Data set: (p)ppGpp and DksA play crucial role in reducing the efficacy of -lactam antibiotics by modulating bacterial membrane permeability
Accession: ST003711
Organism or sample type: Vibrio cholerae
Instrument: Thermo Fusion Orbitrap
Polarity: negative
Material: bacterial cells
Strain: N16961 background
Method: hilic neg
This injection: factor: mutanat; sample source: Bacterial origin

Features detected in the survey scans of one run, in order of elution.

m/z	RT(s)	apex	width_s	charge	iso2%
400.6716	1294	4.9e3	89	-	-
125.9287	1294	4.8e3	35	-	-
394.6795	1296	1.4e4	89	-	-
554.6101	1296	8.0e3	73	-	-
93.0092	1296	5.4e3	43	-	-
518.6150	1296	5.0e3	14	-	-
544.5996	1296	4.7e3	35	-	-
470.6666	1297	6.0e3	59	-	-
452.6439	1297	5.7e3	34	-	-
646.4966	1297	5.4e3	32	-	-
470.6093	1299	2.0e4	85	-	-
378.7053	1299	7.1e3	60	-	-
548.5367	1299	6.8e3	71	-	-
450.6170	1299	6.3e3	92	-	-
344.9313	1299	4.7e3	35	-	-
113.0242	1299	4.7e3	50	-	-
466.5916	1301	6.0e3	41	-	-
459.0425	1301	5.3e3	55	-	-
267.2331	1301	4.7e3	25	-	-
420.7787	1303	6.6e3	167	-	-
328.9007	1303	5.0e3	20	-	-
119.9468	1304	3.5e4	57	-	-
370.8515	1306	5.2e3	16	-	-
572.5817	1306	5.0e3	66	-	-
392.6586	1308	7.0e3	89	-	-
398.7314	1308	5.4e3	103	-	-
502.7244	1308	4.8e3	11	-	-
668.4781	1310	5.6e3	25	-	-
542.5447	1310	4.9e3	48	-	-
588.5252	1310	4.9e3	44	-	-
108.0215	1312	7.5e3	44	-	-
566.5898	1312	5.3e3	23	-	-
352.2132	1312	5.0e3	11	-	-
472.6066	1313	1.4e4	103	-	-
280.8876	1313	8.3e3	73	-	-
123.0562	1313	5.7e3	30	-	-
452.6378	1313	5.6e3	35	-	-
356.7416	1313	5.4e3	30	-	-
169.8771	1315	8.7e3	37	-	-
340.7729	1315	5.5e3	136	-	-
85.0293	1315	4.7e3	12	-	-
454.6350	1317	1.2e4	80	-	-
750.3674	1317	5.3e3	25	-	-
658.4663	1319	5.9e3	71	-	-
532.5628	1319	4.7e3	71	-	-
157.0518	1320	5.2e3	30	-	-
256.8431	1324	8.2e3	69	-	-
528.5680	1326	9.8e3	94	-	-
826.2967	1326	5.5e3	16	-	-
828.2940	1328	5.5e3	32	-	-
458.6300	1328	4.9e3	11	-	-
554.6100	1329	5.5e3	35	-	-
594.4874	1329	4.9e3	34	-	-
736.3913	1329	4.8e3	27	-	-
202.9604	1331	6.4e3	39	-	-
131.0712	1331	5.0e3	57	-	-
128.9594	1333	5.1e4	39	-	-
394.7369	1333	5.3e3	9	-	-
480.6772	1333	4.8e3	7	-	-
416.8476	1338	5.8e3	69	-	-
354.8201	1340	7.8e3	73	-	-
93.0092	1340	5.4e3	7	-	-
768.3377	1340	4.9e3	16	-	-
370.8516	1342	5.5e3	44	-	-
376.6843	1342	5.4e3	76	-	-
664.4553	1342	5.0e3	67	-	-
622.4693	1343	6.0e3	76	-	-
144.9543	1343	5.4e3	48	-	-
378.7054	1345	5.0e3	44	-	-
85.9994	1345	4.8e3	25	-	-
154.0369	1349	5.3e3	71	-	-
123.0562	1349	4.9e3	12	-	-
162.8390	1351	4.6e4	20	-	-
570.5840	1351	5.2e3	18	-	-
387.2756	1351	4.7e3	21	-	-
169.8768	1354	6.5e3	7	-	-
155.8655	1356	4.8e3	37	-	-
192.9586	1356	4.7e3	18	-	-
162.8390	1359	5.4e4	12	-	-
394.7370	1359	5.0e3	18	-	-
647.4409	1361	6.9e3	14	-	-
404.9526	1365	4.9e3	9	-	-
162.8390	1375	5.0e4	9	-	-
